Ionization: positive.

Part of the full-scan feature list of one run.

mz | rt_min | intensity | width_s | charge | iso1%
219.099 | 5.84 | 1.8e1 | 5 | - | -
114.971 | 5.84 | 1.4e1 | 6 | - | -
117.935 | 5.85 | 7.1e0 | 4 | - | -
110.018 | 5.86 | 2.1e1 | 9 | - | -
149.951 | 5.86 | 9.1e0 | 4 | - | -
210.027 | 5.87 | 1.3e1 | 3 | - | -
111.963 | 5.87 | 5.1e0 | 4 | - | -
775.224 | 5.89 | 1.3e1 | 4 | - | -
329.988 | 5.90 | 3.5e1 | 3 | - | -
121.030 | 5.90 | 1.8e1 | 3 | - | -
112.963 | 5.90 | 1.1e1 | 6 | - | -
169.983 | 5.91 | 1.7e1 | 5 | - | -
982.760 | 5.91 | 1.0e1 | 3 | - | -
142.975 | 5.91 | 4.1e0 | 5 | - | -
172.000 | 5.94 | 1.2e1 | 6 | - | -
717.199 | 5.94 | 9.1e0 | 4 | - | -
141.958 | 5.94 | 3.2e1 | 3 | - | -
1310.251 | 5.94 | 8.6e0 | 5 | - | -
1137.140 | 5.94 | 7.1e0 | 4 | - | -
1468.571 | 5.94 | 5.1e0 | 4 | - | -
111.985 | 5.95 | 1.9e1 | 12 | - | -
154.991 | 5.95 | 1.2e1 | 4 | - | -
111.518 | 5.95 | 8.1e0 | 6 | - | -
113.018 | 5.95 | 7.3e0 | 5 | - | -
182.982 | 5.99 | 1.7e1 | 4 | - | -
102.508 | 5.99 | 3.0e0 | 3 | - | -
102.129 | 6.00 | 5.1e0 | 6 | - | -
154.996 | 6.00 | 1.8e1 | 4 | - | -
130.005 | 6.00 | 1.3e1 | 4 | - | -
100.507 | 6.01 | 1.7e1 | 14 | - | -
110.019 | 6.03 | 2.3e1 | 12 | - | -
199.993 | 6.03 | 1.1e1 | 4 | - | -
469.110 | 6.04 | 3.2e1 | 3 | - | -
241.885 | 6.04 | 1.4e1 | 5 | - | -
673.257 | 6.04 | 7.8e0 | 4 | - | -
775.203 | 6.05 | 3.5e1 | 5 | 1 | 29
115.968 | 6.05 | 1.7e1 | 8 | - | -
145.935 | 6.05 | 1.6e1 | 4 | - | -
159.967 | 6.06 | 1.6e1 | 6 | - | -
143.047 | 6.06 | 6.1e0 | 5 | - | -
143.962 | 6.07 | 1.8e1 | 8 | - | -
331.093 | 6.07 | 1.4e1 | 6 | - | -
149.954 | 6.07 | 9.1e0 | 7 | - | -
128.033 | 6.07 | 3.0e0 | 5 | - | -
141.963 | 6.10 | 3.8e1 | 4 | - | -
111.982 | 6.11 | 2.4e1 | 9 | - | -
158.004 | 6.11 | 2.1e1 | 5 | - | -
140.993 | 6.11 | 8.6e0 | 6 | - | -
114.972 | 6.13 | 9.1e0 | 4 | - | -
158.008 | 6.16 | 1.5e1 | 6 | - | -
112.957 | 6.16 | 1.3e1 | 5 | - | -
130.007 | 6.17 | 5.1e0 | 3 | - | -
117.939 | 6.19 | 1.1e1 | 4 | - | -
111.519 | 6.20 | 1.2e1 | 4 | - | -
158.008 | 6.21 | 1.5e1 | 6 | - | -
117.962 | 6.21 | 1.2e1 | 7 | - | -
643.150 | 6.22 | 8.1e0 | 3 | - | -
570.318 | 6.22 | 6.3e0 | 5 | - | -
113.013 | 6.22 | 4.1e0 | 4 | - | -
557.164 | 6.22 | 2.4e1 | 5 | - | -
129.953 | 6.22 | 7.1e0 | 3 | - | -
145.925 | 6.23 | 1.3e1 | 3 | - | -
342.319 | 6.23 | 1.1e1 | 3 | - | -
126.952 | 6.23 | 3.0e0 | 4 | - | -
115.965 | 6.24 | 1.8e1 | 14 | - | -
171.995 | 6.24 | 1.5e1 | 3 | - | -
111.523 | 6.24 | 7.1e0 | 6 | - | -
156.971 | 6.25 | 2.2e1 | 4 | - | -
142.964 | 6.26 | 5.1e0 | 5 | - | -
169.978 | 6.27 | 1.9e1 | 3 | - | -
130.005 | 6.27 | 1.0e1 | 6 | - | -
144.983 | 6.27 | 8.1e0 | 5 | - | -
111.984 | 6.28 | 2.1e1 | 12 | - | -
159.960 | 6.28 | 1.6e1 | 6 | - | -
100.010 | 6.29 | 5.1e0 | 7 | - | -
690.225 | 6.31 | 1.4e1 | 3 | - | -
301.260 | 6.32 | 2.8e1 | 4 | - | -
169.982 | 6.32 | 1.5e1 | 5 | - | -
153.976 | 6.32 | 6.1e0 | 5 | - | -
100.509 | 6.33 | 2.0e1 | 7 | - | -
257.232 | 6.33 | 1.4e1 | 3 | - | -
114.977 | 6.33 | 1.2e1 | 11 | - | -
117.962 | 6.33 | 7.1e0 | 4 | - | -
110.016 | 6.33 | 2.2e1 | 3 | - | -
442.266 | 6.34 | 1.3e1 | 6 | - | -
145.051 | 6.34 | 5.1e0 | 5 | - | -
140.999 | 6.35 | 7.1e0 | 7 | - | -
156.970 | 6.36 | 1.3e1 | 4 | - | -
124.956 | 6.36 | 4.1e0 | 7 | - | -
802.204 | 6.38 | 2.1e1 | 6 | - | -
236.944 | 6.38 | 7.1e0 | 5 | - | -
112.521 | 6.38 | 6.1e0 | 5 | - | -
797.271 | 6.38 | 3.8e1 | 5 | - | -
255.218 | 6.38 | 2.1e1 | 4 | - | -
115.967 | 6.38 | 1.9e1 | 6 | - | -
143.958 | 6.38 | 1.3e1 | 8 | - | -
303.881 | 6.38 | 8.1e0 | 4 | - | -
547.288 | 6.39 | 4.2e1 | 3 | - | -
143.038 | 6.39 | 5.1e0 | 4 | - | -
111.517 | 6.43 | 9.1e0 | 7 | - | -
145.934 | 6.44 | 1.4e1 | 11 | - | -
195.141 | 6.44 | 1.2e1 | 4 | - | -
114.074 | 6.44 | 4.1e0 | 3 | - | -
730.207 | 6.45 | 1.1e1 | 3 | - | -
258.889 | 6.45 | 8.4e0 | 8 | - | -
187.968 | 6.45 | 5.1e0 | 4 | - | -
169.980 | 6.46 | 2.0e1 | 13 | - | -
167.994 | 6.48 | 6.1e0 | 4 | - | -
110.520 | 6.48 | 4.1e0 | 4 | - | -
171.990 | 6.49 | 1.6e1 | 5 | - | -
139.991 | 6.49 | 1.5e1 | 5 | - | -
100.013 | 6.49 | 8.1e0 | 6 | - | -
154.988 | 6.50 | 1.7e1 | 7 | - | -
113.019 | 6.50 | 8.1e0 | 8 | - | -
114.972 | 6.51 | 1.0e1 | 4 | - | -
169.973 | 6.52 | 1.3e1 | 5 | - | -
1123.288 | 6.53 | 3.0e0 | 6 | - | -
110.021 | 6.54 | 2.8e1 | 9 | - | -
111.519 | 6.54 | 1.0e1 | 4 | - | -
116.973 | 6.55 | 3.0e0 | 4 | - | -
112.956 | 6.57 | 1.3e1 | 4 | - | -
111.522 | 6.57 | 1.2e1 | 9 | - | -
156.964 | 6.58 | 1.4e1 | 4 | - | -
182.978 | 6.60 | 2.2e1 | 3 | - | -
549.310 | 6.60 | 3.3e1 | 4 | - | -
159.964 | 6.63 | 1.5e1 | 3 | - | -
100.011 | 6.63 | 5.1e0 | 16 | - | -
114.966 | 6.65 | 1.0e1 | 4 | - | -
153.015 | 6.66 | 3.0e0 | 4 | - | -
176.973 | 6.67 | 7.1e0 | 4 | - | -
130.017 | 6.67 | 6.1e0 | 4 | - | -
187.961 | 6.68 | 8.1e0 | 4 | - | -
149.950 | 6.68 | 8.1e0 | 4 | - | -
171.992 | 6.69 | 1.7e1 | 9 | - | -
140.001 | 6.71 | 5.1e0 | 4 | - | -
115.965 | 6.72 | 1.5e1 | 13 | - | -
102.017 | 6.72 | 1.5e1 | 5 | - | -
142.965 | 6.72 | 9.1e0 | 4 | - | -
243.888 | 6.72 | 5.1e0 | 6 | - | -
130.013 | 6.73 | 1.0e1 | 4 | - | -
113.016 | 6.76 | 1.2e1 | 5 | - | -
111.982 | 6.77 | 3.0e1 | 16 | - | -
182.983 | 6.77 | 1.6e1 | 3 | - | -
112.526 | 6.78 | 4.1e0 | 4 | - | -
141.959 | 6.79 | 3.7e1 | 4 | - | -
143.039 | 6.79 | 5.1e0 | 5 | - | -
331.091 | 6.80 | 6.1e0 | 4 | - | -
102.096 | 6.81 | 3.0e0 | 4 | - | -
169.983 | 6.82 | 2.1e1 | 2 | - | -
282.908 | 6.82 | 4.1e0 | 2 | - | -
126.953 | 6.82 | 5.1e0 | 5 | - | -
130.015 | 6.83 | 8.1e0 | 5 | - | -
139.012 | 6.83 | 6.1e0 | 3 | - | -
112.959 | 6.84 | 1.1e1 | 7 | - | -
102.129 | 6.84 | 3.0e0 | 4 | - | -
202.945 | 6.84 | 3.0e0 | 5 | - | -
101.507 | 6.85 | 5.1e0 | 10 | - | -
112.016 | 6.86 | 4.0e1 | 56 | - | -
154.989 | 6.86 | 2.1e1 | 9 | - | -
117.932 | 6.87 | 6.1e0 | 7 | - | -
124.958 | 6.87 | 3.0e0 | 3 | - | -
110.974 | 6.87 | 3.0e0 | 4 | - | -
112.963 | 6.88 | 1.6e1 | 3 | - | -
111.518 | 6.88 | 1.0e1 | 13 | - | -
112.514 | 6.88 | 7.1e0 | 6 | - | -
256.897 | 6.88 | 3.0e0 | 3 | - | -
131.934 | 6.89 | 3.0e0 | 4 | - | -
809.292 | 6.89 | 3.0e0 | 3 | - | -
113.016 | 6.90 | 9.0e0 | 3 | - | -
140.998 | 6.90 | 7.1e0 | 9 | - | -
102.512 | 6.90 | 3.0e0 | 2 | - | -
253.926 | 6.91 | 3.0e0 | 5 | - | -
241.886 | 6.92 | 1.5e1 | 3 | - | -
274.857 | 6.92 | 3.0e0 | 4 | - | -
114.976 | 6.93 | 1.1e1 | 9 | - | -
117.934 | 6.93 | 8.3e0 | 3 | - | -
100.011 | 6.93 | 4.1e0 | 7 | - | -
972.391 | 6.93 | 3.0e0 | 4 | - | -
143.960 | 6.94 | 1.3e1 | 13 | - | -
201.013 | 6.95 | 3.0e0 | 3 | - | -
653.200 | 6.97 | 6.1e0 | 3 | - | -
111.980 | 6.98 | 2.3e1 | 7 | - | -
497.143 | 6.99 | 4.2e1 | 6 | - | -
100.011 | 6.99 | 4.1e0 | 7 | - | -
153.011 | 6.99 | 4.1e0 | 8 | - | -
809.260 | 6.99 | 3.0e0 | 5 | - | -
273.191 | 7.00 | 1.0e1 | 3 | - | -
119.955 | 7.00 | 3.0e0 | 4 | - | -
129.954 | 7.02 | 6.6e0 | 4 | - | -
154.991 | 7.03 | 2.1e1 | 6 | - | -
112.967 | 7.04 | 1.5e1 | 4 | - | -
169.973 | 7.04 | 1.3e1 | 5 | - | -
130.007 | 7.04 | 1.1e1 | 4 | - | -
147.971 | 7.04 | 7.2e0 | 4 | - | -
171.985 | 7.05 | 1.0e1 | 5 | - | -
100.015 | 7.06 | 7.1e0 | 4 | - | -
330.068 | 7.08 | 1.6e1 | 4 | - | -
117.937 | 7.08 | 7.1e0 | 9 | - | -
114.972 | 7.09 | 1.3e1 | 3 | - | -
111.521 | 7.11 | 1.4e1 | 4 | - | -
647.237 | 7.11 | 4.1e0 | 3 | - | -
112.963 | 7.12 | 1.3e1 | 9 | - | -
143.960 | 7.12 | 1.3e1 | 3 | - | -
681.414 | 7.13 | 4.0e1 | 2 | 1 | 46
505.355 | 7.13 | 3.7e1 | 4 | - | -
177.130 | 7.13 | 2.3e1 | 4 | - | -
362.139 | 7.13 | 2.1e1 | 4 | - | -
133.103 | 7.13 | 2.0e1 | 4 | - | -
346.263 | 7.14 | 4.1e1 | 5 | - | -
679.440 | 7.14 | 2.9e1 | 2 | - | -
424.157 | 7.14 | 1.7e1 | 4 | - | -
1092.513 | 7.14 | 1.6e1 | 4 | - | -
167.147 | 7.14 | 1.2e1 | 2 | - | -
126.952 | 7.14 | 7.1e0 | 4 | - | -
197.142 | 7.15 | 4.1e0 | 3 | - | -
267.073 | 7.15 | 3.3e1 | 5 | - | -
213.146 | 7.15 | 2.8e1 | 3 | - | -
143.039 | 7.16 | 6.3e0 | 5 | - | -
133.098 | 7.17 | 1.3e1 | 4 | - | -
172.002 | 7.17 | 1.1e1 | 4 | - | -
121.107 | 7.18 | 8.1e0 | 5 | - | -
111.986 | 7.19 | 2.1e1 | 6 | - | -
159.963 | 7.20 | 1.4e1 | 3 | - | -
139.984 | 7.20 | 1.4e1 | 5 | - | -
325.103 | 7.20 | 1.3e1 | 7 | - | -
102.039 | 7.21 | 4.1e0 | 5 | - | -
145.931 | 7.22 | 1.2e1 | 5 | - | -
137.985 | 7.22 | 5.1e0 | 5 | - | -
158.006 | 7.24 | 1.9e1 | 5 | - | -
111.518 | 7.24 | 8.1e0 | 9 | - | -
140.994 | 7.24 | 8.1e0 | 5 | - | -
159.966 | 7.25 | 1.8e1 | 10 | - | -
156.969 | 7.25 | 1.2e1 | 3 | - | -
661.278 | 7.25 | 7.1e0 | 2 | - | -
171.994 | 7.26 | 2.0e1 | 6 | - | -
143.037 | 7.26 | 3.0e0 | 4 | - | -
110.018 | 7.26 | 2.3e1 | 4 | - | -
241.881 | 7.27 | 1.7e1 | 3 | - | -
139.991 | 7.27 | 1.3e1 | 5 | - | -
100.010 | 7.27 | 8.1e0 | 7 | - | -
131.972 | 7.27 | 4.1e0 | 5 | - | -
113.014 | 7.28 | 7.1e0 | 7 | - | -
138.983 | 7.28 | 5.1e0 | 4 | - | -
364.127 | 7.28 | 4.4e0 | 3 | - | -
143.963 | 7.31 | 1.4e1 | 4 | - | -
170.982 | 7.31 | 5.1e0 | 4 | - | -
135.088 | 7.31 | 5.1e0 | 3 | - | -
130.010 | 7.32 | 9.1e0 | 5 | - | -
142.990 | 7.32 | 6.1e0 | 4 | - | -
137.963 | 7.33 | 7.1e0 | 4 | - | -
111.522 | 7.34 | 1.1e1 | 6 | - | -
241.892 | 7.36 | 1.2e1 | 5 | - | -
145.930 | 7.37 | 1.7e1 | 6 | - | -
112.962 | 7.38 | 1.3e1 | 4 | - | -
139.988 | 7.39 | 1.9e1 | 5 | - | -
176.980 | 7.39 | 5.1e0 | 4 | - | -
146.984 | 7.39 | 3.0e0 | 5 | - | -
258.891 | 7.40 | 1.4e1 | 9 | - | -
147.966 | 7.40 | 3.0e0 | 3 | - | -
114.969 | 7.41 | 1.1e1 | 4 | - | -
100.009 | 7.41 | 7.1e0 | 7 | - | -
141.005 | 7.41 | 6.1e0 | 4 | - | -
149.950 | 7.41 | 5.1e0 | 3 | - | -
110.020 | 7.42 | 2.8e1 | 21 | - | -
188.952 | 7.42 | 3.0e0 | 4 | - | -
171.995 | 7.42 | 1.3e1 | 5 | - | -
113.016 | 7.42 | 6.1e0 | 8 | - | -
109.524 | 7.42 | 3.0e0 | 3 | - | -
111.986 | 7.43 | 2.5e1 | 8 | - | -
100.510 | 7.43 | 2.2e1 | 22 | - | -
101.069 | 7.43 | 4.1e0 | 6 | - | -
111.517 | 7.44 | 1.0e1 | 4 | - | -
159.966 | 7.45 | 1.7e1 | 5 | - | -
303.889 | 7.45 | 1.3e1 | 4 | - | -
143.960 | 7.46 | 1.3e1 | 9 | - | -
171.154 | 7.46 | 3.9e0 | 6 | - | -
102.505 | 7.46 | 3.0e0 | 3 | - | -
138.983 | 7.46 | 3.0e0 | 7 | - | -
102.128 | 7.48 | 4.1e0 | 2 | - | -
137.996 | 7.48 | 3.0e0 | 5 | - | -
324.078 | 7.49 | 1.0e1 | 3 | - | -
149.022 | 7.49 | 4.4e0 | 4 | - | -
156.970 | 7.50 | 1.6e1 | 5 | - | -
323.083 | 7.51 | 4.3e1 | 3 | - | -
147.119 | 7.51 | 3.9e1 | 8 | - | -
525.131 | 7.53 | 8.1e0 | 5 | - | -
100.015 | 7.53 | 5.1e0 | 3 | - | -
599.196 | 7.53 | 5.1e0 | 2 | - | -
123.118 | 7.54 | 8.1e0 | 5 | - | -
159.117 | 7.55 | 3.9e1 | 4 | - | -
489.362 | 7.55 | 7.1e0 | 4 | - | -
613.299 | 7.56 | 2.2e1 | 4 | - | -
135.118 | 7.56 | 2.0e1 | 3 | - | -
167.142 | 7.56 | 1.9e1 | 5 | - | -
133.101 | 7.56 | 1.4e1 | 3 | - | -
171.104 | 7.56 | 9.2e0 | 4 | - | -
391.156 | 7.56 | 7.1e0 | 4 | - | -
213.154 | 7.57 | 3.9e1 | 5 | - | -
177.129 | 7.57 | 3.1e1 | 4 | - | -
481.313 | 7.57 | 1.8e1 | 4 | - | -
139.990 | 7.57 | 1.5e1 | 6 | - | -
121.107 | 7.57 | 7.1e0 | 6 | - | -
145.969 | 7.57 | 4.1e0 | 6 | - | -
158.004 | 7.58 | 1.4e1 | 7 | - | -
386.176 | 7.58 | 1.2e1 | 6 | - | -
268.072 | 7.58 | 6.1e0 | 6 | - | -
186.962 | 7.59 | 4.3e1 | 3 | - | -
426.175 | 7.60 | 1.5e1 | 4 | - | -
171.995 | 7.60 | 1.5e1 | 7 | - | -
223.990 | 7.60 | 8.1e0 | 4 | - | -
815.264 | 7.60 | 3.0e0 | 4 | - | -
112.519 | 7.61 | 1.1e1 | 6 | - | -
251.073 | 7.61 | 7.1e0 | 6 | - | -
143.954 | 7.62 | 1.0e1 | 5 | - | -
149.018 | 7.64 | 4.7e0 | 4 | - | -
159.123 | 7.64 | 2.0e1 | 2 | - | -
596.315 | 7.64 | 1.6e1 | 3 | - | -
251.073 | 7.64 | 7.1e0 | 6 | - | -
480.235 | 7.65 | 3.4e1 | 4 | - | -
267.106 | 7.65 | 2.8e1 | 5 | - | -
198.162 | 7.65 | 2.1e1 | 4 | - | -
569.362 | 7.65 | 1.4e1 | 5 | - | -
107.081 | 7.65 | 1.2e1 | 5 | - | -
268.082 | 7.66 | 4.2e1 | 5 | - | -
119.087 | 7.66 | 3.9e1 | 4 | - | -
749.301 | 7.66 | 3.2e1 | 5 | - | -
296.238 | 7.66 | 1.6e1 | 3 | - | -
215.161 | 7.66 | 1.2e1 | 4 | - | -
751.323 | 7.66 | 1.2e1 | 4 | - | -
581.148 | 7.66 | 7.9e0 | 5 | - | -
137.132 | 7.67 | 3.6e1 | 4 | - | -
135.121 | 7.67 | 2.9e1 | 4 | - | -
121.104 | 7.67 | 2.1e1 | 5 | - | -
167.146 | 7.67 | 1.7e1 | 3 | - | -
958.238 | 7.67 | 1.0e1 | 4 | - | -
181.148 | 7.67 | 8.1e0 | 4 | - | -
113.098 | 7.67 | 8.0e0 | 5 | - | -
273.082 | 7.68 | 3.5e1 | 7 | - | -
309.111 | 7.68 | 2.4e1 | 5 | - | -
452.230 | 7.68 | 1.7e1 | 3 | - | -
497.215 | 7.69 | 6.1e0 | 5 | - | -
126.962 | 7.69 | 5.3e0 | 3 | - | -
277.088 | 7.70 | 1.8e1 | 7 | - | -
237.152 | 7.73 | 1.6e1 | 3 | - | -
184.984 | 7.73 | 1.3e1 | 2 | - | -
101.065 | 7.73 | 7.1e0 | 5 | - | -
149.958 | 7.73 | 5.1e0 | 4 | - | -
112.516 | 7.74 | 6.1e0 | 6 | - | -
115.081 | 7.74 | 4.1e0 | 4 | - | -
139.989 | 7.75 | 1.5e1 | 8 | - | -
143.961 | 7.76 | 1.3e1 | 4 | - | -
123.081 | 7.76 | 6.1e0 | 4 | - | -
297.096 | 7.77 | 8.1e0 | 3 | - | -
114.021 | 7.77 | 4.1e0 | 4 | - | -
140.995 | 7.78 | 1.4e1 | 2 | - | -
102.089 | 7.78 | 4.1e0 | 3 | - | -
111.983 | 7.79 | 2.4e1 | 11 | - | -
111.522 | 7.80 | 1.3e1 | 5 | - | -
144.988 | 7.80 | 6.1e0 | 3 | - | -
110.019 | 7.81 | 2.6e1 | 19 | - | -
171.998 | 7.81 | 1.8e1 | 7 | - | -
176.974 | 7.81 | 5.1e0 | 4 | - | -
114.079 | 7.81 | 3.0e0 | 5 | - | -
112.016 | 7.82 | 4.1e1 | 13 | 1 | 15
142.968 | 7.83 | 8.2e0 | 4 | - | -
518.161 | 7.83 | 8.1e0 | 4 | - | -
241.890 | 7.85 | 2.2e1 | 11 | - | -
114.973 | 7.85 | 1.4e1 | 8 | - | -
102.130 | 7.85 | 3.0e0 | 3 | - | -
111.517 | 7.86 | 1.3e1 | 6 | - | -
110.520 | 7.86 | 5.0e0 | 9 | - | -
149.966 | 7.86 | 4.1e0 | 6 | - | -
114.076 | 7.86 | 3.4e0 | 3 | - | -
112.517 | 7.87 | 1.0e1 | 8 | - | -
680.266 | 7.88 | 2.2e1 | 5 | - | -
141.961 | 7.89 | 3.9e1 | 8 | - | -
139.989 | 7.89 | 2.1e1 | 9 | - | -
679.276 | 7.90 | 1.8e1 | 5 | - | -
284.248 | 7.90 | 1.0e1 | 2 | - | -
101.010 | 7.91 | 4.1e0 | 7 | - | -
158.003 | 7.92 | 1.5e1 | 6 | - | -
637.235 | 7.92 | 1.3e1 | 5 | - | -
607.311 | 7.92 | 2.1e1 | 2 | - | -
154.994 | 7.92 | 2.1e1 | 4 | - | -
273.224 | 7.94 | 8.1e0 | 3 | - | -
130.011 | 7.96 | 1.2e1 | 8 | - | -
1223.647 | 7.96 | 3.0e0 | 5 | - | -
110.022 | 7.97 | 2.2e1 | 9 | - | -
102.122 | 7.97 | 6.1e0 | 4 | - | -
169.979 | 7.97 | 2.2e1 | 9 | - | -
171.991 | 7.97 | 1.6e1 | 5 | - | -
101.072 | 7.97 | 4.1e0 | 6 | - | -
101.506 | 7.97 | 3.6e0 | 4 | - | -
607.299 | 7.98 | 1.9e1 | 4 | - | -
738.175 | 7.98 | 4.2e0 | 3 | - | -
244.893 | 7.98 | 3.0e0 | 4 | - | -
139.985 | 7.99 | 1.9e1 | 9 | - | -
159.963 | 7.99 | 1.5e1 | 4 | - | -
171.151 | 7.99 | 3.0e0 | 4 | - | -
638.246 | 8.01 | 3.7e1 | 4 | - | -
